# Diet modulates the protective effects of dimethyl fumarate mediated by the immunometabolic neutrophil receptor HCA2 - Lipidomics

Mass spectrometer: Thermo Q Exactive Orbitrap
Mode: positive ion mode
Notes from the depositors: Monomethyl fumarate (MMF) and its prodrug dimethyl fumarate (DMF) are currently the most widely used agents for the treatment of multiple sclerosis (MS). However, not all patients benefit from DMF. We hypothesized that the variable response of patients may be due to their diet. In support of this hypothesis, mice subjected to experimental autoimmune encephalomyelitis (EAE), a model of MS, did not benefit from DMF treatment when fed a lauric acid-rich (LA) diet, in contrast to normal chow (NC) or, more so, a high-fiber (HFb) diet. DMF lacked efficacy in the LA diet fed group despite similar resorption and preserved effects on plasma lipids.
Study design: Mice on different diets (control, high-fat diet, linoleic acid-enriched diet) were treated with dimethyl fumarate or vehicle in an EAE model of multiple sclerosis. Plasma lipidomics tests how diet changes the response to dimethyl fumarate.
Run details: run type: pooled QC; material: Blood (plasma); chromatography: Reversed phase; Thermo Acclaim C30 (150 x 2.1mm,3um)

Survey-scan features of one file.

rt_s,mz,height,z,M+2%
117,766.1987,1.8e5,-,-
119,439.2739,1.4e6,-,-
119,396.3073,2.4e5,1,-
128,305.2450,3.0e5,-,-
128,536.3311,2.8e5,1,-
128,588.3020,2.6e5,1,-
128,756.9522,2.6e5,-,-
128,935.5715,1.8e5,-,-
128,716.3749,1.7e5,-,-
130,542.3209,8.1e6,1,6
130,455.2697,5.8e6,1,4
130,564.3025,1.5e6,1,-
130,394.3289,8.1e5,-,-
130,580.2763,4.1e5,1,-
130,505.2293,3.9e5,1,-
130,389.9701,3.8e5,-,-
130,514.2878,3.0e5,-,-
130,524.3104,1.9e5,-,-
131,372.3082,1.9e6,1,-
133,915.0702,2.7e5,-,-
135,492.3058,7.6e5,1,-
135,943.5901,2.5e5,-,-
135,361.2711,2.5e5,-,-
135,858.5252,2.4e5,2,-
136,826.5210,2.8e5,-,-
136,383.2013,2.8e5,-,-
136,813.0256,2.7e5,-,-
136,256.2979,2.5e5,-,-
136,650.4200,2.2e5,-,-
136,905.5642,2.0e5,-,-
138,540.3028,4.5e6,1,-
138,431.2140,2.4e6,1,-
138,450.2949,2.2e6,1,-
138,506.2611,1.9e6,1,-
138,481.2295,1.6e6,1,-
138,739.4921,1.4e6,1,10
138,957.5883,1.4e6,-,-
138,1007.6009,1.1e6,1,-
138,556.2765,1.0e6,1,-
138,500.3102,7.8e5,1,-
138,621.2992,7.3e5,-,-
138,935.6068,6.7e5,-,-
138,985.6161,6.4e5,-,-
138,857.2693,5.4e5,1,-
138,848.5267,3.8e5,-,-
138,892.3029,3.8e5,-,-
138,416.3343,3.0e5,-,-
138,836.5141,2.8e5,2,-
138,924.8195,2.5e5,-,-
138,889.8840,2.4e5,-,-
138,881.7999,1.9e5,-,-
138,318.2380,1.9e5,-,-
141,398.3237,1.2e6,1,-
141,1057.6168,9.7e5,-,-
141,471.2645,8.9e5,-,-
141,603.2886,8.6e5,-,-
141,506.3210,6.8e5,-,-
141,892.5570,6.8e5,-,-
141,861.2045,3.1e5,-,-
141,903.0578,3.0e5,-,-
141,846.1934,2.7e5,-,-
141,811.0048,2.7e5,-,-
141,752.4701,2.6e5,-,-
143,532.2766,1.4e6,-,-
143,700.6910,5.9e5,-,-
145,516.3030,9.4e6,1,-
145,1083.6320,4.8e6,1,-
145,531.2450,3.5e6,1,-
145,457.2295,3.2e6,1,-
145,606.2917,3.1e6,1,-
145,1033.6153,1.3e6,-,-
145,884.5524,1.3e6,-,-
148,1035.6322,7.4e6,1,-
148,1059.6313,5.3e6,1,-
148,550.3252,4.3e6,1,-
148,476.3103,3.5e6,-,-
148,987.6357,3.0e6,-,-
148,1157.6478,2.5e6,1,-
148,1009.6167,2.2e6,1,-
148,898.8933,1.4e6,-,-
148,881.5495,8.5e5,-,-
148,837.2689,6.5e5,-,-
149,1133.6470,6.7e6,1,-
149,512.3316,5.7e6,1,-
149,582.2914,3.1e6,1,-
149,927.9083,1.5e6,-,-
149,526.2886,1.2e6,-,-
152,507.2452,4.9e6,-,-
152,869.2066,1.6e6,3,-
156,1628.9764,2.5e6,-,-
156,1050.6480,1.3e6,-,-
158,1604.9744,6.8e6,-,-
158,1078.6260,5.2e6,-,-
158,1077.6205,4.4e6,-,-
158,502.2892,4.4e6,-,-
158,723.2069,3.8e6,-,-
158,1606.9838,3.5e6,-,-
158,913.2330,1.8e6,3,-
158,337.2708,1.7e6,-,-
160,1062.1498,2.7e6,-,-
160,1021.6195,1.8e6,-,-
160,915.0704,1.4e6,-,-
164,478.2895,5.3e6,-,-
164,936.8318,1.2e6,-,-
166,558.2915,5.2e6,-,-
166,723.7076,1.8e6,-,-
166,822.2637,1.5e6,-,-
166,881.5497,1.3e6,-,-
171,508.3359,8.2e6,1,-
171,811.2577,1.5e6,2,-
171,800.0022,1.2e6,2,-
173,1016.6664,6.2e6,-,-
173,745.2196,3.7e6,2,-
173,712.2003,2.8e6,1,-
173,777.9877,2.2e6,2,-
173,766.9822,2.2e6,1,-
173,800.2511,2.0e6,-,-
173,908.5635,1.3e6,-,-
173,735.2199,1.2e6,-,-
173,822.5148,1.2e6,-,-
173,979.6199,1.1e6,2,-
173,820.8453,7.2e5,-,-
176,592.3327,9.6e6,1,-
176,767.4844,4.3e6,1,-
176,534.2917,4.2e6,1,-
176,767.2320,3.8e6,1,-
176,509.2599,3.5e6,1,-
176,734.4642,3.5e6,-,-
176,756.2255,3.4e6,1,-
176,400.3387,3.1e6,-,-
176,755.9741,2.8e6,2,-
176,789.2450,2.7e6,-,-
176,972.6059,2.7e6,3,-
176,778.2387,2.6e6,2,-
176,856.8802,2.6e6,-,-
176,722.9553,2.5e6,2,-
176,528.3402,2.5e6,-,-
176,1091.6945,2.5e6,1,-
176,659.4267,2.2e6,-,-
176,1113.6765,2.2e6,1,-
176,935.5951,1.9e6,2,-
176,629.7415,1.9e6,3,-
176,788.9940,1.9e6,2,-
176,533.2597,1.8e6,-,-
176,1137.6788,1.6e6,1,-
176,673.7667,1.6e6,-,-
176,1001.9560,1.5e6,-,-
176,679.1808,1.5e6,-,-
176,586.3047,1.5e6,-,-
176,644.4167,1.5e6,3,-
176,861.2072,1.4e6,3,-
176,724.2140,1.4e6,-,-
176,703.1182,1.3e6,3,-
176,688.4419,1.3e6,3,-
176,875.8804,1.2e6,-,-
176,668.1740,1.2e6,-,-
176,615.7346,1.1e6,-,-
176,949.2550,1.0e6,-,-
176,905.5675,1.0e6,-,-
176,863.3178,9.9e5,-,-
176,890.8916,9.4e5,-,-
176,732.8031,9.3e5,-,-
176,1017.3004,9.2e5,-,-
179,855.2031,6.8e6,3,-
179,913.9048,6.0e6,3,-
179,869.8785,5.4e6,3,-
179,928.5796,4.4e6,3,-
179,913.5839,2.2e6,-,-
179,690.4382,2.0e6,2,-
179,711.9498,1.9e6,2,-
179,733.9619,1.7e6,-,-
179,958.1106,1.7e6,-,-
179,1002.6277,1.6e6,-,-
179,805.8379,1.4e6,-,-
179,752.4745,8.7e5,-,-
182,943.2554,6.0e6,3,-
182,826.1867,5.9e6,-,-
182,957.9298,5.1e6,3,-
182,899.2292,5.0e6,3,-
182,891.5699,3.9e6,2,-
182,869.5572,3.8e6,2,-
182,847.5444,3.7e6,2,-
182,825.5319,3.0e6,2,-
182,826.8571,2.8e6,-,-
182,871.8900,2.4e6,-,-
182,915.9167,2.3e6,-,-
182,701.1936,2.2e6,-,-
182,1081.6331,2.1e6,1,-
182,734.7154,2.1e6,-,-
182,744.9685,1.8e6,-,-
184,426.3546,4.5e6,-,-
184,841.1971,4.3e6,-,-
184,796.8358,3.9e6,1,-
184,811.8461,3.3e6,-,-
184,841.5314,3.2e6,3,-
184,1026.6552,3.0e6,-,-
184,812.5187,2.3e6,-,-
188,1029.6222,4.8e6,-,-
188,667.9241,2.5e6,-,-
188,766.4829,2.0e6,-,-
188,820.5124,1.6e6,-,-
191,1535.9964,6.2e6,-,-
191,826.5223,4.6e6,-,-
191,825.8519,4.2e6,-,-
191,781.8266,3.1e6,3,-
191,856.5433,2.9e6,-,-
191,797.1708,2.3e6,3,-
191,834.8519,1.9e6,3,-
191,879.2130,1.8e6,-,-
193,572.3670,7.8e6,1,-
193,840.5286,7.0e6,3,-
193,1561.0057,6.2e6,-,-
193,454.2895,6.2e6,-,-
193,811.1769,4.9e6,3,-
193,796.5035,3.9e6,-,-
193,842.5395,2.5e6,-,-
193,827.1944,2.0e6,-,-
193,752.8101,1.4e6,-,-
197,528.3893,7.5e6,-,-
197,1090.6907,2.2e6,-,-
197,511.3855,2.1e6,-,-
197,767.1516,1.2e6,-,-
200,487.3489,5.4e6,-,-
200,551.3774,4.2e6,1,-
200,560.3073,3.9e6,-,-
200,747.8160,3.5e6,3,-
200,762.4905,3.0e6,3,-
200,923.5956,1.8e6,-,-
200,1053.6766,1.6e6,-,-
203,703.7903,7.7e6,3,-
203,540.3618,7.3e6,1,-
203,718.4654,6.3e6,3,-
203,480.3050,5.1e6,-,-
203,1002.6436,4.9e6,2,-
203,733.1405,4.3e6,3,-
203,848.5085,2.7e6,2,-
203,621.7411,2.0e6,3,-
203,839.9944,1.9e6,-,-
203,862.0099,1.7e6,-,-
203,1046.6647,1.7e6,2,-
203,309.2762,1.7e6,-,-
203,892.5347,1.4e6,-,-
203,612.3199,1.2e6,-,-
206,958.6167,7.3e6,2,-
206,980.6295,5.0e6,2,-
206,817.9810,2.6e6,2,-
206,1024.6564,2.4e6,2,-
206,858.0585,2.1e6,2,-
206,870.5221,2.1e6,2,-
206,902.0842,1.8e6,-,-
206,879.5707,1.8e6,2,-
206,562.3435,1.2e6,-,-
206,639.4130,1.0e6,3,-
206,592.3906,9.7e5,3,-
206,972.6166,7.6e5,-,-
206,740.5468,5.0e5,-,-
209,570.3488,5.8e6,1,-
209,480.3412,3.5e6,1,-
209,795.9691,2.9e6,2,-
209,826.4943,2.7e6,1,-
209,804.4825,2.7e6,2,-
209,884.0640,2.6e6,1,-
209,813.5311,2.0e6,2,-
209,773.9561,1.9e6,2,-
209,835.5442,1.7e6,2,-
209,511.2757,1.2e6,-,-
209,928.0897,1.1e6,2,-
209,751.9426,1.1e6,2,-
209,636.7514,9.8e5,-,-
209,787.4577,7.5e5,-,-
209,374.2996,3.3e5,-,-
212,862.0505,2.2e6,2,-
212,791.5188,1.9e6,2,-
212,782.4687,1.7e6,2,-
212,906.0761,1.3e6,2,-
212,760.4570,1.0e6,-,-
212,610.0629,7.3e5,3,-
212,891.0627,3.9e5,-,-
212,1133.6505,2.7e5,-,-
214,601.0628,9.5e6,3,-
214,586.3875,6.2e6,3,-
214,818.0245,4.0e6,2,-
214,571.7122,3.1e6,3,-
214,840.0382,2.7e6,1,-
214,769.5050,9.8e5,2,-
214,1326.7724,8.3e5,-,-
214,445.2657,8.3e5,-,-
214,598.3824,6.8e5,-,-
214,765.4421,5.8e5,-,-
214,595.3876,4.8e5,-,-
214,828.5980,3.9e5,-,-
214,743.4719,3.6e5,-,-
217,532.3335,6.5e6,1,-
217,796.0120,3.1e6,2,-
217,773.9992,1.8e6,2,-
217,492.3409,1.2e6,-,-
217,1125.5165,8.2e5,-,-
217,1238.7218,8.1e5,1,-
217,1282.7478,7.6e5,1,-
217,1150.6718,7.4e5,-,-
217,548.3083,6.9e5,-,-
217,747.4930,5.5e5,2,-
217,807.5049,3.7e5,-,-
217,765.4906,3.4e5,-,-
217,1089.6199,3.3e5,-,-
220,760.5001,9.3e6,2,-
220,738.4872,5.2e6,2,-
220,676.2298,2.5e6,1,-
220,473.2604,2.2e6,1,-
220,751.9860,1.2e6,2,-
220,557.0371,1.1e6,3,-
220,1194.6970,9.5e5,1,-
220,632.1663,5.2e5,-,-
220,729.9740,5.2e5,-,-
220,698.2110,4.6e5,-,-
220,1137.5165,3.5e5,-,-
220,389.9701,3.5e5,-,-
220,323.9987,2.4e5,-,-
223,716.4745,2.6e6,2,-
223,530.3549,1.6e6,1,-
223,694.4616,1.3e6,2,-
223,614.1775,1.2e6,1,-
223,684.1599,6.9e5,-,-
223,657.1989,5.8e5,1,-
223,1106.6458,5.4e5,-,-
223,706.1417,5.2e5,-,-
223,471.2813,5.1e5,-,-
223,556.3935,4.0e5,-,-
223,1062.6197,3.9e5,-,-
223,728.1234,3.3e5,-,-
223,656.1645,3.2e5,-,-
223,1018.5947,2.3e5,-,-
226,536.3677,4.3e6,1,6
226,558.3494,8.5e5,-,-
226,666.4295,2.5e5,-,-
226,499.2762,2.1e5,-,-
228,554.1724,3.7e6,1,32
228,371.0988,3.3e6,1,-
228,355.0674,1.5e6,-,-
228,447.2452,5.9e5,-,-
228,650.9379,2.7e5,-,-
230,1139.5343,4.1e6,-,-
230,574.3835,2.3e6,1,-
230,428.3710,2.0e6,1,-
230,1161.5182,1.6e6,1,-
232,650.4358,1.9e6,1,-
232,563.3276,1.7e6,-,-
232,1041.6795,1.1e6,-,-
232,682.3251,9.7e5,-,-
232,913.3325,9.4e5,1,-
232,672.4176,5.3e5,-,-
232,869.3680,3.8e5,-,-
234,614.3371,3.8e6,-,-
234,604.3087,4.4e5,-,-
234,503.2503,4.2e5,-,-
236,600.3991,1.2e6,-,-
236,891.3511,1.1e6,1,-
237,1137.6971,9.3e6,1,14
237,1103.7030,5.5e6,2,-
237,1140.5379,2.7e6,-,-
237,1205.6844,1.5e6,-,-
237,1127.6683,1.4e6,-,-
239,1571.0878,6.5e6,-,-
239,1085.6822,5.4e6,1,-
239,1365.8879,4.9e6,2,-
239,1138.1985,2.3e6,-,-
239,341.3024,1.9e6,-,-
239,506.3388,1.7e6,-,-
239,1045.7077,1.3e6,-,-
239,1019.6989,1.1e6,-,-
242,1058.7196,3.3e6,2,-
244,808.0294,5.0e6,2,-
244,1095.7266,4.8e6,1,-
244,842.5241,1.0e6,-,-
245,482.3213,9.0e6,-,-
245,1027.6628,2.3e6,-,-
248,562.3240,6.1e6,-,-
248,572.3653,5.1e6,1,-
248,615.3401,9.8e5,-,-
248,513.2926,8.3e5,-,-
248,518.3184,6.1e5,-,-
250,594.4094,2.1e6,1,-
250,616.3913,1.0e6,-,-
250,465.2318,7.2e5,-,-
250,544.3354,6.4e5,-,-
250,784.5742,4.3e5,-,-
250,850.0617,4.1e5,-,-
251,750.3109,4.4e5,-,-
251,914.3350,2.1e5,-,-
253,408.3060,3.4e6,1,-
253,771.6418,2.0e6,1,-
253,266.1710,1.1e6,-,-
253,576.3995,1.1e6,1,-
253,617.1771,4.5e5,-,-
253,406.3270,3.6e5,-,-
253,431.3819,2.7e5,-,-
254,793.6234,3.2e6,1,11
254,424.2800,1.1e6,1,-
254,362.3007,1.0e6,1,-
254,406.2903,8.6e5,1,-
